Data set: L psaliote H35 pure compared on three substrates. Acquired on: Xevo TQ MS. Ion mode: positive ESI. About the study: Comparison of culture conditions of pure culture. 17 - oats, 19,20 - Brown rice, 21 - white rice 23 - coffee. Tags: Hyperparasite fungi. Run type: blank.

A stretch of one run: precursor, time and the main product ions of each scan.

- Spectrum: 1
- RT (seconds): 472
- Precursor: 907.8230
m/z (Th) | Abundance
163.1044 | 240
233.2217 | 199
283.2518 | 232
286.2317 | 224
293.1318 | 191
313.2523 | 232
353.2566 | 999
356.0597 | 232
383.3470 | 299
395.3229 | 216
512.4759 | 191
529.4193 | 406
541.3765 | 606
597.4975 | 506
601.5134 | 315
609.4553 | 207
613.4769 | 498
627.4619 | 282
631.5042 | 207
632.5057 | 365
797.4995 | 199
805.6482 | 232

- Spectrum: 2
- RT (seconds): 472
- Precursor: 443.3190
m/z (Th) | Abundance
135.0796 | 690
165.0902 | 472
186.9928 | 236
197.1001 | 291
239.1501 | 309
239.1759 | 581
244.2242 | 563
247.2162 | 854
319.1923 | 309
341.0234 | 327
352.9915 | 490
355.0712 | 436
402.9933 | 999
405.9658 | 472

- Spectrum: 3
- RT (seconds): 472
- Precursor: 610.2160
m/z (Th) | Abundance
73.0471 | 28
74.0479 | 23
147.0653 | 33
221.0847 | 266
243.1796 | 29
267.0000 | 254
267.9993 | 51
281.0487 | 356
283.0372 | 30
283.0501 | 57
327.9629 | 25
328.9653 | 29
355.0684 | 999
356.0715 | 465
357.0690 | 248
358.0576 | 23
400.9868 | 138
401.9827 | 88
415.0404 | 81
416.0402 | 24
417.0397 | 30
610.2085 | 33

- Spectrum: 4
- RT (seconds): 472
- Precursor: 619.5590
m/z (Th) | Abundance
67.0512 | 251
95.0862 | 468
111.1134 | 171
248.2448 | 228
262.2676 | 234
264.2425 | 575
275.2368 | 196
290.2622 | 183
298.2676 | 234
339.2893 | 278
365.3052 | 259
373.3507 | 234
374.3689 | 285
488.4176 | 177
506.4112 | 196
508.4543 | 291
516.4178 | 171
517.4358 | 177
527.4578 | 667
600.5073 | 999
601.5188 | 531
603.5477 | 884

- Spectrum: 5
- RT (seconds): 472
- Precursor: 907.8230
m/z (Th) | Abundance
136.1201 | 439
169.1042 | 353
217.7847 | 390
228.1808 | 597
262.2302 | 353
293.2065 | 353
306.2748 | 524
373.2544 | 463
452.3639 | 390
529.3802 | 402
554.4199 | 999
579.4490 | 365
612.4671 | 609
613.4626 | 404
613.4882 | 692
628.4677 | 755
629.4538 | 713
630.4806 | 585
637.4803 | 548
652.5303 | 792
803.5742 | 487
891.6827 | 743

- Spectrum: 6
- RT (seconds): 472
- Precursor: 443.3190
m/z (Th) | Abundance
95.0841 | 666
135.0787 | 777
163.1138 | 999
208.1832 | 551
333.2672 | 925
341.0087 | 477
355.0610 | 555
401.1935 | 666
403.9581 | 518
409.3151 | 888
425.3789 | 888

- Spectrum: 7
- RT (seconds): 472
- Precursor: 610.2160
m/z (Th) | Abundance
73.0473 | 126
147.0630 | 117
221.0664 | 38
221.0857 | 293
222.0816 | 74
223.0843 | 38
266.9952 | 161
267.0099 | 61
267.9991 | 51
281.0503 | 227
282.0515 | 106
283.0480 | 54
299.1636 | 43
326.9734 | 45
355.0706 | 999
356.0685 | 338
357.0676 | 202
358.0779 | 51
400.9859 | 106
401.9828 | 53
402.9854 | 44
415.0361 | 81

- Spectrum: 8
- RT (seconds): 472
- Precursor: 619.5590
m/z (Th) | Abundance
121.1020 | 424
177.1648 | 505
233.2350 | 464
247.1985 | 464
267.2542 | 424
280.2448 | 976
339.2933 | 507
341.2866 | 888
378.3004 | 545
391.3271 | 424
417.3736 | 505
436.3617 | 797
508.4521 | 474
511.2519 | 999
526.4689 | 454
534.4195 | 521
544.4718 | 505
567.3136 | 676
600.5012 | 937
600.5345 | 519
601.4938 | 529
603.5127 | 393

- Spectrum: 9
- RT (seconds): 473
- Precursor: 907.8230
m/z (Th) | Abundance
56.0625 | 222
133.0876 | 196
167.0997 | 205
173.0843 | 444
223.1220 | 231
244.2156 | 222
263.2388 | 222
343.0088 | 350
353.2797 | 248
414.3174 | 214
481.3244 | 205
609.4354 | 384
611.4527 | 316
613.4837 | 717
625.4183 | 632
627.4692 | 573
631.4688 | 231
649.4002 | 222
651.4301 | 188
668.4941 | 999
863.3350 | 196
891.6947 | 248

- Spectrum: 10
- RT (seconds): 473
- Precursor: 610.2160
m/z (Th) | Abundance
73.0464 | 98
74.0456 | 26
147.0652 | 46
221.0824 | 273
222.0880 | 66
266.9980 | 329
268.0028 | 80
281.0353 | 65
281.0533 | 259
282.0479 | 39
355.0683 | 999
356.0702 | 309
357.0694 | 216
358.0648 | 25
371.0925 | 27
400.9854 | 96
415.0330 | 43
415.0534 | 34
416.0337 | 39
416.0486 | 70
489.0610 | 31
527.6138 | 27

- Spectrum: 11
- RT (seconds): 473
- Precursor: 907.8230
m/z (Th) | Abundance
105.0718 | 999
147.1209 | 409
174.1264 | 313
243.2029 | 481
259.2094 | 529
317.2378 | 349
339.3022 | 385
353.2567 | 397
551.4097 | 409
599.5056 | 395
607.4284 | 325
611.4292 | 421
613.4666 | 325
627.4550 | 746
629.4758 | 650
631.4836 | 613
631.5134 | 325
651.4431 | 457
842.5324 | 313
889.6808 | 505
891.5470 | 457
905.6599 | 602

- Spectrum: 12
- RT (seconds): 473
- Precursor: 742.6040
m/z (Th) | Abundance
81.0680 | 13
121.1023 | 16
184.0706 | 46
259.2566 | 20
263.2318 | 14
265.2514 | 12
306.2825 | 46
319.2568 | 21
335.2195 | 14
338.2651 | 26
464.3556 | 18
548.5044 | 19
599.5007 | 139
600.5078 | 999
601.5135 | 249
601.5556 | 21
602.4949 | 24
602.5225 | 36
603.5327 | 411
604.5339 | 135
725.6198 | 14
742.5938 | 15

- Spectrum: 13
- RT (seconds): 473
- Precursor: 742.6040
m/z (Th) | Abundance
184.0690 | 30
184.0808 | 18
195.1457 | 12
219.1960 | 15
245.2231 | 15
265.2491 | 20
306.2759 | 15
337.2748 | 21
444.2884 | 21
461.3772 | 27
487.3600 | 16
547.5042 | 15
575.5011 | 14
589.6306 | 16
599.5059 | 159
600.5073 | 999
601.5131 | 308
602.5102 | 44
603.5348 | 574
604.5341 | 188
681.5426 | 22
742.6102 | 24

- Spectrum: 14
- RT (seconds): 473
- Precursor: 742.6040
m/z (Th) | Abundance
163.1525 | 22
184.0646 | 22
184.0806 | 17
207.1302 | 36
265.2577 | 29
306.2702 | 17
307.2780 | 23
308.2968 | 21
339.2878 | 15
340.2766 | 36
599.5097 | 198
600.5091 | 999
600.6422 | 21
601.4897 | 75
601.5148 | 251
601.6659 | 19
602.5085 | 49
603.5367 | 584
604.5083 | 32
604.5338 | 157
604.5820 | 26
604.9772 | 18

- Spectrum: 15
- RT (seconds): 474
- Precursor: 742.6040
m/z (Th) | Abundance
93.0686 | 12
184.0717 | 40
263.2292 | 10
265.2582 | 20
339.2904 | 22
599.4778 | 55
599.5093 | 98
600.5066 | 999
601.4948 | 90
601.5179 | 181
602.4868 | 13
602.5308 | 13
603.5333 | 456
604.5340 | 192

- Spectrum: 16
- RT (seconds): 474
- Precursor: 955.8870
m/z (Th) | Abundance
193.0507 | 324
255.0878 | 508
263.2404 | 757
284.2757 | 344
335.1711 | 490
337.1862 | 738
337.2693 | 608
339.1776 | 800
411.2126 | 377
491.3360 | 569
491.3820 | 318
603.5278 | 602
613.4854 | 327
645.3771 | 304
673.4400 | 516
674.4415 | 329
677.4641 | 761
678.4610 | 509
758.8839 | 787
794.5562 | 761
837.6442 | 999
953.7461 | 316

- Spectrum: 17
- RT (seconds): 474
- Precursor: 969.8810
m/z (Th) | Abundance
188.1111 | 928
210.0848 | 535
299.1481 | 535
353.2303 | 535
357.2627 | 892
390.2805 | 482
393.2361 | 892
495.4032 | 410
557.3988 | 393
639.4953 | 999
645.4562 | 428
673.5088 | 446
700.4753 | 393
711.5330 | 410
782.6045 | 785
817.4742 | 410
850.6081 | 767
880.6293 | 830
924.6587 | 500
942.5286 | 446
951.7190 | 409
967.7316 | 678

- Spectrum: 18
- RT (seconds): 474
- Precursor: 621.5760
m/z (Th) | Abundance
82.0737 | 197
97.1041 | 847
97.1122 | 316
107.0828 | 222
125.0974 | 169
145.1915 | 147
147.1169 | 544
155.1413 | 150
245.2174 | 357
247.2526 | 206
249.2517 | 263
250.2482 | 150
255.2345 | 910
262.2555 | 206
265.2534 | 150
265.2737 | 197
339.2827 | 999
340.2792 | 235
564.4199 | 169
577.0786 | 216
603.5198 | 147
607.4973 | 178

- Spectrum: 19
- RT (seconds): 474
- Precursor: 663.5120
m/z (Th) | Abundance
109.1022 | 63
122.9726 | 87
133.1007 | 55
170.9985 | 64
211.0984 | 75
283.0835 | 84
291.1643 | 58
394.8894 | 55
441.2268 | 74
495.2660 | 999
497.2700 | 125
501.1177 | 128
551.3073 | 583
551.3364 | 560
551.3534 | 213
552.3306 | 285
599.4927 | 95
603.5853 | 70
607.3984 | 584
609.3864 | 76
624.4180 | 154
646.6090 | 110

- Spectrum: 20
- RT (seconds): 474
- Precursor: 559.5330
m/z (Th) | Abundance
62.0604 | 16
144.1083 | 12
282.2761 | 21
306.2785 | 999
307.2643 | 22
307.2815 | 89
324.2900 | 362
325.2820 | 16
325.2976 | 12

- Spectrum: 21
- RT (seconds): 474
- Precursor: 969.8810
m/z (Th) | Abundance
353.2264 | 119
492.3886 | 124
515.3748 | 119
527.3147 | 128
562.3361 | 133
587.4027 | 257
618.4609 | 124
626.4282 | 257
629.3925 | 174
629.5106 | 174
640.4908 | 147
647.4574 | 403
654.7225 | 225
656.4981 | 151
671.4797 | 999
675.5226 | 137
689.4949 | 418
690.4748 | 205
767.6070 | 156
862.6655 | 124
880.6345 | 325
881.6201 | 197

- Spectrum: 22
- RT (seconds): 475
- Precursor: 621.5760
m/z (Th) | Abundance
137.1315 | 350
163.1530 | 412
165.1689 | 999
195.2458 | 375
203.1783 | 362
245.1043 | 562
247.2165 | 300
247.2430 | 350
261.2230 | 350
294.2469 | 287
339.2939 | 287
420.3036 | 275
442.2439 | 262
492.4572 | 437
511.2750 | 275
531.4984 | 300
551.4494 | 337
569.4111 | 275
581.2589 | 350
589.5174 | 675
604.5233 | 337
621.5723 | 557

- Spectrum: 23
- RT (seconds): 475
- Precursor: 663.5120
m/z (Th) | Abundance
243.1965 | 56
261.2326 | 378
283.2613 | 73
335.1717 | 130
353.2704 | 82
382.2919 | 76
416.3276 | 214
495.2622 | 773
495.2926 | 314
496.2676 | 341
514.2175 | 118
537.4025 | 73
551.3226 | 999
551.3608 | 148
552.3212 | 124
607.3963 | 360
608.3976 | 151
629.5908 | 68
632.4999 | 68
645.5334 | 144
646.5956 | 79
647.6234 | 99

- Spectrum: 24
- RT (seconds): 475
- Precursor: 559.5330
m/z (Th) | Abundance
306.2797 | 999
307.2622 | 25
307.2843 | 61
324.2890 | 353

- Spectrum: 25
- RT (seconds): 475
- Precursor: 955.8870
m/z (Th) | Abundance
121.0993 | 338
133.1061 | 767
295.0818 | 999
303.3138 | 802
335.1648 | 384
335.1845 | 337
337.1727 | 345
337.2753 | 540
338.1779 | 471
339.2751 | 601
405.2545 | 647
435.1738 | 366
599.4970 | 396
599.5219 | 427
600.5062 | 352
604.5510 | 535
647.9895 | 408
673.4371 | 427
675.4764 | 671
676.4308 | 689
677.4567 | 339
678.4719 | 331

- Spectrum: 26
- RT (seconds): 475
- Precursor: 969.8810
m/z (Th) | Abundance
235.2235 | 797
264.2452 | 324
351.2131 | 716
353.2247 | 999
503.3556 | 675
571.3608 | 297
613.4721 | 324
627.4217 | 351
641.4945 | 486
672.5246 | 365
673.4626 | 351
688.4701 | 811
688.5007 | 337
689.4827 | 574
700.5155 | 365
728.5194 | 311
730.5463 | 365
780.5441 | 378
880.6450 | 324
934.6987 | 338
967.7252 | 324
969.8699 | 365

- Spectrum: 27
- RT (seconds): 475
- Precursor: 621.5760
m/z (Th) | Abundance
79.0566 | 500
81.0714 | 334
93.0679 | 608
107.0819 | 760
109.0991 | 543
121.0987 | 630
123.1166 | 326
137.1365 | 868
152.1601 | 890
155.0607 | 999
217.0962 | 326
251.2285 | 325
252.2055 | 346
282.0515 | 391
339.2897 | 347
413.4144 | 369
451.4124 | 456
461.2125 | 782
495.3611 | 521
497.2469 | 586
582.4672 | 391
602.5234 | 412

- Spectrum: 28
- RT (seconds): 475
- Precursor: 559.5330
m/z (Th) | Abundance
245.2191 | 14
306.2783 | 999
307.2729 | 62
307.2934 | 13
324.2883 | 312
324.3939 | 17
325.2993 | 18

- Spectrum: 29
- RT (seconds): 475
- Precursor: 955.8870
m/z (Th) | Abundance
93.0719 | 268
136.1253 | 240
185.0122 | 140
288.0467 | 168
317.1331 | 168
335.1524 | 455
337.1659 | 277
337.1807 | 330
337.2733 | 318
339.1778 | 256
339.2901 | 999
412.2375 | 244
423.1731 | 436
497.2361 | 260
519.4089 | 208
575.3254 | 444
599.4952 | 186
600.5082 | 548
651.5861 | 136
661.4445 | 196
673.4369 | 463
677.4766 | 252

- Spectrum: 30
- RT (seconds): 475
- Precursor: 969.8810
m/z (Th) | Abundance
117.0734 | 179
159.0794 | 244
295.2227 | 422
469.3398 | 171
601.4269 | 292
631.4615 | 455
640.4913 | 414
655.5106 | 317
671.4943 | 276
672.4875 | 252
673.4943 | 176
673.5179 | 230
674.4813 | 512
681.5047 | 195
687.4869 | 317
689.4946 | 479
768.6328 | 252
781.5864 | 179
852.6466 | 301
880.6458 | 999
953.7185 | 190
965.5931 | 236

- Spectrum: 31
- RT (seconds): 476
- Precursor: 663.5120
m/z (Th) | Abundance
262.2027 | 86
269.0638 | 59
335.1671 | 151
337.2643 | 62
389.2004 | 86
434.3383 | 83
439.2073 | 77
447.3507 | 77
493.4953 | 133
495.2515 | 162
495.2697 | 606
496.2706 | 207
497.2726 | 109
511.2856 | 95
525.3854 | 62
551.3223 | 999
552.3292 | 756
553.3298 | 65
607.3997 | 288
608.3868 | 75
608.4069 | 304
645.5294 | 109

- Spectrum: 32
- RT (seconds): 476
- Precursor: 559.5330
m/z (Th) | Abundance
62.0586 | 16
69.0740 | 17
263.2458 | 11
306.2781 | 999
307.2764 | 101
324.2897 | 393
325.2909 | 19

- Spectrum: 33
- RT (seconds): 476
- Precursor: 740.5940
m/z (Th) | Abundance
185.1328 | 12
263.2368 | 13
264.2370 | 11
306.2795 | 26
337.2736 | 21
599.5025 | 999
599.7051 | 16
600.5070 | 391
601.5062 | 110
602.5068 | 18

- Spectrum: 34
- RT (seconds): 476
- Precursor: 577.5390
m/z (Th) | Abundance
73.0417 | 383
79.0535 | 425
95.0900 | 383
97.1029 | 340
109.0972 | 383
109.1177 | 723
111.1142 | 481
121.0977 | 887
135.1036 | 383
135.1221 | 999
221.0846 | 850
241.1820 | 638
245.2319 | 595
247.2494 | 531
270.2482 | 383
303.2754 | 680
355.0630 | 361
356.0484 | 450
405.1073 | 595
413.8079 | 404
552.0257 | 701
562.4005 | 383

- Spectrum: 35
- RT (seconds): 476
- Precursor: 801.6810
m/z (Th) | Abundance
109.0937 | 79
125.0037 | 108
184.0730 | 441
207.1756 | 77
264.2475 | 127
339.2814 | 999
340.2909 | 602
448.3333 | 84
505.3468 | 81
523.3061 | 141
599.5004 | 72
603.5421 | 256
604.5170 | 70
604.5490 | 169
605.5488 | 72
613.4597 | 103
621.4838 | 684
621.7130 | 165
629.8931 | 115
745.4420 | 70
745.4819 | 513
784.5623 | 206

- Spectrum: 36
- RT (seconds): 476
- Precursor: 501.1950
m/z (Th) | Abundance
103.1355 | 10
139.0853 | 21
147.0685 | 21
173.1307 | 11
222.0914 | 12
235.2092 | 22
281.0424 | 42
281.0612 | 45
285.0919 | 15
303.2338 | 16
341.0232 | 12
350.3326 | 19
466.1851 | 14
499.3565 | 10
501.1954 | 999

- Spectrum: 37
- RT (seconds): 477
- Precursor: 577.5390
m/z (Th) | Abundance
81.0736 | 287
83.0886 | 382
95.0808 | 361
145.1016 | 199
194.0597 | 170
207.2299 | 276
208.1301 | 170
221.2256 | 521
222.0903 | 244
234.1478 | 266
247.2319 | 172
247.2426 | 411
248.2557 | 999
265.2561 | 404
267.2594 | 255
281.0590 | 181
283.0494 | 191
283.1791 | 298
337.1839 | 213
406.0920 | 298
409.1810 | 436
413.1871 | 329

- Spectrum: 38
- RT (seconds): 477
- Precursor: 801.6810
m/z (Th) | Abundance
184.0699 | 486
185.0680 | 147
265.0789 | 125
280.2670 | 159
339.2910 | 993
340.2882 | 219
505.3526 | 227
513.3927 | 162
523.3311 | 174
545.3247 | 134
547.4161 | 181
551.5157 | 125
597.4827 | 151
599.4938 | 144
602.5876 | 125
603.5414 | 710
604.5308 | 583
613.5029 | 125
621.4774 | 999
687.8881 | 125
745.4741 | 646
761.1973 | 132

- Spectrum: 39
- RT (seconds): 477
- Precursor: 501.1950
m/z (Th) | Abundance
203.1843 | 43
221.0880 | 16
264.1338 | 11
281.0496 | 23
282.0413 | 21
347.2209 | 12
401.1175 | 16
415.0331 | 14
448.3199 | 14
455.1848 | 41
473.2159 | 11
501.1933 | 999

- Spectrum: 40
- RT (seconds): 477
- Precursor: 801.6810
m/z (Th) | Abundance
93.0695 | 99
184.0753 | 384
185.0790 | 248
215.1822 | 108
260.1458 | 102
265.2643 | 233
319.2251 | 136
339.2927 | 999
340.2827 | 141
340.3028 | 133
505.3974 | 112
523.3737 | 163
523.4316 | 167
545.3451 | 207
603.5262 | 698
604.5451 | 468
614.4764 | 95
621.4752 | 372
621.5000 | 318
662.4075 | 112
745.4785 | 442
753.6412 | 170

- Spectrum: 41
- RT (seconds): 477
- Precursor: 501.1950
m/z (Th) | Abundance
102.1317 | 44
103.1314 | 31
147.0649 | 9
149.0426 | 16
221.0818 | 11
222.1797 | 10
281.0547 | 33
327.9680 | 13
373.8436 | 14
431.4077 | 11
444.3723 | 10
467.3621 | 17
487.2977 | 12
501.1964 | 999

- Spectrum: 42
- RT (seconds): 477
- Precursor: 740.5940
m/z (Th) | Abundance
263.2375 | 15
306.2776 | 23
337.2740 | 26
577.5712 | 15
599.5024 | 999
600.5058 | 409
601.5103 | 103
602.5127 | 11

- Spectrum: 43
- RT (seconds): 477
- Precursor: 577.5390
m/z (Th) | Abundance
82.0762 | 344
95.0848 | 583
109.0970 | 497
111.1136 | 358
135.1186 | 568
153.0207 | 333
221.2287 | 278
241.1765 | 999
244.1772 | 291
247.2442 | 305
262.2526 | 250
265.2363 | 378
266.2564 | 264
273.7878 | 250
283.0671 | 305
301.2328 | 250
337.1809 | 250
391.1297 | 264
391.3979 | 583
521.4427 | 319
561.4341 | 971
563.3359 | 278

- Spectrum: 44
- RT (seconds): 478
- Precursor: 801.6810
m/z (Th) | Abundance
184.0746 | 617
247.2452 | 120
265.2496 | 155
327.2643 | 142
335.1726 | 117
339.2830 | 859
339.3009 | 400
345.1557 | 114
465.2322 | 111
505.3281 | 133
546.3469 | 124
547.3417 | 120
599.5002 | 142
603.5259 | 635
603.8085 | 145
604.5396 | 227
605.5405 | 148
613.4633 | 204
621.4774 | 999
621.5123 | 133
639.4932 | 107
745.4760 | 730

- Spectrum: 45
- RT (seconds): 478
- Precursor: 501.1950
m/z (Th) | Abundance
102.1219 | 14
102.1308 | 17
103.1322 | 17
326.9585 | 11
373.1520 | 24
393.2979 | 9
413.3047 | 12
485.3197 | 10
499.1615 | 9
501.1974 | 999

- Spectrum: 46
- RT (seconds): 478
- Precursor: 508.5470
m/z (Th) | Abundance
53.0678 | 54
79.0529 | 38
91.0557 | 65
132.0635 | 44
133.0782 | 38
165.1398 | 60
171.1010 | 172
188.1283 | 67
193.0431 | 45
201.7970 | 38
259.2680 | 56
273.2198 | 83
290.3066 | 47
315.9327 | 38
409.1799 | 105
416.1336 | 43
444.2872 | 114
465.3882 | 65
469.3105 | 72
496.8544 | 96
508.5418 | 999

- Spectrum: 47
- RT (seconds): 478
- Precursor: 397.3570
m/z (Th) | Abundance
91.0559 | 823
93.0687 | 211
95.9248 | 174
105.0742 | 282
135.1186 | 282
147.1145 | 410
161.1349 | 999
175.1479 | 303
201.1618 | 211
227.0887 | 164
244.2138 | 294
257.2240 | 270
269.1433 | 282
287.2760 | 186
299.2736 | 211
313.2730 | 164
315.3035 | 259
322.2441 | 235
324.2031 | 259
327.2628 | 164
357.3288 | 247
381.2923 | 176

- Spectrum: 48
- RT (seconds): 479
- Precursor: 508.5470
m/z (Th) | Abundance
97.0629 | 45
100.1122 | 26
109.1026 | 38
126.1029 | 28
130.8696 | 22
204.0889 | 28
433.0676 | 26
466.1137 | 36
469.4388 | 27
508.5444 | 999

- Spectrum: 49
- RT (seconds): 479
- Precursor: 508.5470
m/z (Th) | Abundance
153.1254 | 42
284.1707 | 32
290.1255 | 35
354.2645 | 67
461.8982 | 30
508.5424 | 999

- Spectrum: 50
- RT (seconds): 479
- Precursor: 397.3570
m/z (Th) | Abundance
55.0572 | 732
89.0611 | 322
135.1152 | 366
145.1091 | 295
147.1148 | 887
175.1508 | 366
187.1426 | 239
215.1884 | 239
216.1797 | 295
227.0792 | 605
244.2156 | 366
249.1373 | 493
261.2630 | 436
272.2570 | 282
281.1255 | 267
287.2643 | 239
288.2979 | 999
311.2925 | 253
340.1977 | 253
355.3316 | 324
361.2881 | 253
380.3381 | 267

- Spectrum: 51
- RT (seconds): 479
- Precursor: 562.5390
m/z (Th) | Abundance
263.2285 | 11
306.2786 | 999
307.2835 | 189
307.3837 | 15
308.2725 | 12
308.2874 | 31
324.2888 | 303
325.2733 | 15
325.2947 | 71
554.0349 | 14

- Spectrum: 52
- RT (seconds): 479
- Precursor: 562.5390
m/z (Th) | Abundance
62.0597 | 11
300.2912 | 19
301.3094 | 23
306.2780 | 999
307.2828 | 282
308.2833 | 18
324.2896 | 401
325.2829 | 30
325.2981 | 35
326.2934 | 18
441.8012 | 13

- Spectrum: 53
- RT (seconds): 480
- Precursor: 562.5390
m/z (Th) | Abundance
62.0600 | 13
109.1064 | 19
123.1096 | 20
179.1805 | 11
246.2234 | 15
300.2847 | 11
306.2785 | 999
306.3169 | 11
306.3828 | 20
307.2805 | 278
308.2674 | 20
308.2822 | 28
308.2962 | 19
324.2883 | 247
325.2930 | 91
326.2933 | 20

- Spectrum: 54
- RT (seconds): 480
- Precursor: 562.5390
m/z (Th) | Abundance
263.2400 | 12
306.2800 | 999
307.2823 | 225
308.2781 | 11
324.2909 | 286
325.2932 | 65
441.8021 | 11

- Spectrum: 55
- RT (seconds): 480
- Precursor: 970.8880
m/z (Th) | Abundance
97.0625 | 300
166.8228 | 300
177.1261 | 454
262.1423 | 635
311.0822 | 309
324.2808 | 999
337.2753 | 281
353.2296 | 400
441.2451 | 272
538.7355 | 372
571.3550 | 281
588.5240 | 263
614.4667 | 381
639.5159 | 500
665.6227 | 318
672.4786 | 370
673.5086 | 608
674.5410 | 606
689.4979 | 281
722.4475 | 327
882.6350 | 381
953.6677 | 472

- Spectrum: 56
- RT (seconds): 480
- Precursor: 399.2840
m/z (Th) | Abundance
150.1410 | 149
161.1312 | 280
177.1602 | 132
184.0723 | 193
192.1244 | 237
203.1905 | 333
232.2215 | 175
253.9799 | 114
263.2358 | 999
283.2675 | 193
288.2788 | 237
342.0203 | 210
360.2091 | 245
397.4145 | 184

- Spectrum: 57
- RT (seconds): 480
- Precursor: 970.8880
m/z (Th) | Abundance
279.1634 | 218
318.2514 | 109
323.2256 | 161
353.2454 | 172
419.4069 | 138
475.2798 | 149
499.3850 | 109
558.2523 | 149
615.3361 | 178
639.5059 | 250
656.4904 | 136
671.4666 | 195
687.4891 | 999
697.4896 | 121
711.4787 | 126
714.5020 | 115
725.5077 | 138
798.5798 | 178
801.3094 | 144
814.9938 | 109
914.1625 | 126
968.7050 | 224

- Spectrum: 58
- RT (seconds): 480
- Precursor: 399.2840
m/z (Th) | Abundance
76.0352 | 565
121.0842 | 805
133.0834 | 763
136.1215 | 999
262.2649 | 848
283.2705 | 929
296.2925 | 606
299.0895 | 525
319.2615 | 888
342.9909 | 606
359.1100 | 565
392.2325 | 565

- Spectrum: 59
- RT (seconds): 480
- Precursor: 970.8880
m/z (Th) | Abundance
337.2596 | 299
353.2369 | 495
519.3868 | 383
617.4609 | 233
639.5000 | 187
642.5244 | 411
655.4837 | 445
673.4365 | 215
673.5176 | 427
679.3940 | 205
688.4780 | 289
689.4790 | 533
689.5052 | 247
718.5441 | 243
727.4410 | 233
814.1476 | 252
848.6395 | 205
881.6604 | 999
884.6506 | 691
887.6595 | 233
952.6965 | 196
955.7707 | 439

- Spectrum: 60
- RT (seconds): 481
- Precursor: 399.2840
m/z (Th) | Abundance
122.1047 | 999
162.1386 | 280
248.2372 | 380
281.1266 | 420
316.1135 | 420
327.1987 | 360
335.1666 | 479
336.1783 | 260
358.1492 | 300
